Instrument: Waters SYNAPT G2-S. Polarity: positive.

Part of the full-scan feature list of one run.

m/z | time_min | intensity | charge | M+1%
247.8918 | 3.23 | 2.1e2 | - | -
331.8294 | 3.23 | 1.1e2 | - | -
484.1976 | 3.24 | 6.2e2 | - | -
426.1076 | 3.24 | 5.8e2 | - | -
208.9420 | 3.24 | 3.8e2 | - | -
457.1288 | 3.24 | 3.2e2 | - | -
266.1851 | 3.24 | 2.8e2 | - | -
138.9708 | 3.24 | 1.5e2 | - | -
646.2487 | 3.25 | 6.0e2 | - | -
218.9266 | 3.25 | 5.3e2 | - | -
954.3337 | 3.25 | 4.1e2 | 1 | 78
416.2373 | 3.25 | 2.5e2 | - | -
140.9597 | 3.25 | 2.3e2 | - | -
241.8820 | 3.25 | 1.8e2 | - | -
166.9576 | 3.25 | 1.3e2 | - | -
792.2868 | 3.26 | 5.5e2 | - | -
394.0481 | 3.26 | 2.4e2 | - | -
281.8449 | 3.26 | 1.8e2 | - | -
179.0324 | 3.28 | 9.8e2 | 1 | 16
325.0532 | 3.28 | 4.9e2 | - | -
275.9684 | 3.28 | 3.7e2 | - | -
424.9743 | 3.28 | 2.0e2 | - | -
138.9628 | 3.28 | 1.8e2 | - | -
213.8868 | 3.28 | 1.5e2 | - | -
192.9368 | 3.28 | 9.8e1 | - | -
343.0636 | 3.29 | 6.0e2 | - | -
335.0368 | 3.29 | 4.8e2 | - | -
98.9604 | 3.29 | 4.1e2 | - | -
161.0216 | 3.29 | 2.9e2 | - | -
219.0530 | 3.29 | 2.2e2 | - | -
187.0939 | 3.29 | 2.1e2 | - | -
411.0513 | 3.29 | 1.9e2 | - | -
180.0352 | 3.29 | 1.7e2 | - | -
136.1111 | 3.29 | 1.6e2 | - | -
125.0593 | 3.29 | 6.7e1 | - | -
123.0435 | 3.31 | 5.6e2 | - | -
506.9704 | 3.31 | 3.5e2 | - | -
409.0039 | 3.31 | 2.5e2 | - | -
307.0433 | 3.31 | 2.1e2 | - | -
390.9962 | 3.31 | 2.1e2 | - | -
